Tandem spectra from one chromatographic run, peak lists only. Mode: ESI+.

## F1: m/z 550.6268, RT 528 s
SHORT: m/z 104.9485, 162.0149, 176.0335, 181.0534, 197.0532, 211.0646, 267.1031, 298.3270, 367.1612, 375.1290, 467.2146, 547.3845, 548.4169, 548.6122
TALL: m/z 550.6279

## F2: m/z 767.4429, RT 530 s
SHORT: m/z 102.0816, 104.9481, 123.0014, 267.1037, 293.1530, 615.5919, 687.4486, 688.4435
TALL: m/z 685.4375, 686.4411

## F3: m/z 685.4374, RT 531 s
TALL: m/z 685.4370

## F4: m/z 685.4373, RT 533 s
TALL: m/z 685.4373

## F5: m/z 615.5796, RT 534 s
SHORT: m/z 104.9457, 132.9498, 149.0213, 166.9692, 175.0007, 191.0386, 195.0755, 197.0482, 209.0499, 237.0857, 283.0943, 295.1294, 379.2510, 534.0002, 613.5469
TALL: m/z 615.5788

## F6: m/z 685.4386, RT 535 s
TALL: m/z 685.4377

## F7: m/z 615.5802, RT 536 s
SHORT: m/z 104.9471, 123.0017, 159.0058, 174.9996, 177.0504, 186.9672, 193.0521, 205.0167, 235.9633, 249.0773, 329.1368, 337.0871, 353.1824, 559.5274, 612.5084, 613.4399, 613.5439
TALL: m/z 615.5804

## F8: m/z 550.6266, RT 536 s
SHORT: m/z 104.9479, 132.9485, 146.9766, 175.0002, 186.9677, 195.0721, 204.0331, 253.0913, 291.1401, 298.3314, 491.2271, 547.4351, 548.6231
TALL: m/z 550.6274

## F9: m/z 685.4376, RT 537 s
TALL: m/z 685.4380

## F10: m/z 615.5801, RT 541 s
SHORT: m/z 104.9488, 107.9210, 186.9655, 222.9561, 237.0850, 255.0962, 269.9729, 337.0875, 371.1575, 535.2580, 612.3414, 613.3314, 613.3706, 613.5174, 613.5507
TALL: m/z 615.5803

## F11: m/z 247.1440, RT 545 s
SHORT: m/z 80.8969, 82.8951, 107.0184, 125.0483, 166.0861, 184.8614
MEDIUM: m/z 148.0509
TALL: m/z 124.0460

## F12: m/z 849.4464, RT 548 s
SHORT: m/z 104.9484, 186.9652, 228.9636, 268.9806, 291.1310, 336.9625, 337.8714, 463.2970, 519.2561, 520.2512, 521.2514, 687.4392, 688.4475
TALL: m/z 685.4368, 686.4396

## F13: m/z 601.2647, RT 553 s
SHORT: m/z 104.9479, 107.9212, 132.9487, 184.8597, 266.8727, 269.8419, 284.7969, 386.8954, 521.2633, 579.9313
MEDIUM: m/z 520.2625
TALL: m/z 519.2579

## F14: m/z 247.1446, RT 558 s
SHORT: m/z 80.8954, 83.0107, 107.0165, 125.0489, 149.0516, 165.0809, 184.8594
MEDIUM: m/z 148.0513
TALL: m/z 124.0462

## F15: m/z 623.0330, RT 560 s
SHORT: m/z 104.9472, 127.9558, 162.8747, 186.9671, 204.9113, 214.9442, 226.8534, 229.9649, 232.9093, 242.8235, 244.8216, 246.9003, 262.8777, 264.8754, 268.9748, 270.9631, 291.9144, 331.9348, 351.9403, 353.9572, 378.9838, 392.9803, 393.9605, 395.9558, 411.9735, 415.9675, 455.9818, 475.9879, 541.0072
MEDIUM: m/z 184.8592, 228.9600, 413.9657, 477.9833, 558.0129
TALL: m/z 540.0042, 623.0306

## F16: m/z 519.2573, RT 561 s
SHORT: m/z 60.9776, 64.9223, 105.9516, 106.9224, 107.9214, 122.9613, 128.9137, 132.9487, 172.9480, 184.8564, 188.9407, 188.9689, 189.9373, 204.9119, 214.9423, 226.8511, 229.9619, 230.9303, 254.9621, 269.9828, 270.9529, 270.9829, 271.9544, 353.0752, 354.0802
MEDIUM: m/z 187.9702, 228.9603, 268.9788
TALL: m/z 104.9471, 186.9661, 519.2593

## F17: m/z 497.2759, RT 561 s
SHORT: m/z 90.9298, 172.9485, 184.8586, 228.9590, 266.8726, 353.0745
MEDIUM: m/z 254.9630, 268.9786
TALL: m/z 104.9478, 186.9659

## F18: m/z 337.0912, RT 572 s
SHORT: m/z 90.9283, 172.9482, 226.8931, 246.8840, 253.8823, 256.2448, 272.8839, 274.9576, 288.8976
MEDIUM: m/z 186.9650, 337.0923
TALL: m/z 104.9474

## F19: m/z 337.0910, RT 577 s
SHORT: m/z 104.9477, 149.9304, 152.9714, 188.8887, 197.9448, 198.9640, 208.9391, 212.9401, 215.9600, 216.9215, 218.9493, 228.8751, 232.9373, 234.9364, 236.9650, 244.8830, 246.8793, 248.8783, 253.8829, 258.9100, 264.8941, 270.8773, 270.9609, 288.8957, 290.8941, 292.8958, 293.9724
MEDIUM: m/z 116.9440, 134.9578, 250.9517, 252.9476, 256.9446, 337.0941
TALL: m/z 98.9293, 274.9558, 292.9676

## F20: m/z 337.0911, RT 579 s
SHORT: m/z 101.9044, 110.0280, 119.9188, 152.9730, 170.9345, 176.9043, 179.9330, 190.9240, 194.9153, 197.9461, 199.9410, 208.9406, 212.9340, 214.9278, 216.9241, 228.8679, 234.9393, 248.8764, 250.9524, 254.9507, 256.9451, 270.9643, 276.9259, 290.8921, 293.9714, 294.9329, 294.9582, 310.9824, 337.0911
MEDIUM: m/z 98.9290, 116.9437, 134.9577, 215.9586, 252.9504
TALL: m/z 274.9565, 292.9685

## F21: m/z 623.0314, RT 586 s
SHORT: m/z 289.9258, 291.9204, 331.9391, 351.9459, 413.9670, 415.9643, 457.9762, 475.9874, 541.0052
MEDIUM: m/z 393.9604, 455.9814, 477.9832, 558.0132
TALL: m/z 540.0037, 623.0314

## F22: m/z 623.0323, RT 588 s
SHORT: m/z 289.9258, 331.9393, 351.9467, 353.9442, 393.9604, 395.9530, 413.9677, 415.9642, 455.9787, 457.9733, 478.9825, 541.0049
MEDIUM: m/z 475.9870, 477.9834, 558.0146
TALL: m/z 540.0031, 623.0326

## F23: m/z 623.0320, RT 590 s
SHORT: m/z 289.9261, 331.9381, 351.9452, 353.9436, 393.9601, 413.9690, 415.9648, 455.9811, 457.9748, 475.9874, 541.0060
MEDIUM: m/z 477.9840, 558.0132
TALL: m/z 540.0027, 623.0315

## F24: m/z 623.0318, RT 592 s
SHORT: m/z 289.9267, 331.9410, 351.9455, 393.9601, 413.9682, 415.9642, 457.9779, 478.9845, 541.0032, 559.0144
MEDIUM: m/z 455.9797, 475.9888, 477.9839, 558.0145
TALL: m/z 540.0033, 623.0321

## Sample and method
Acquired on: impact HD
Run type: blank
Dataset: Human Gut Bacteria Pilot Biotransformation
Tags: Anaerobic bacteria, human gut microbiome
Repository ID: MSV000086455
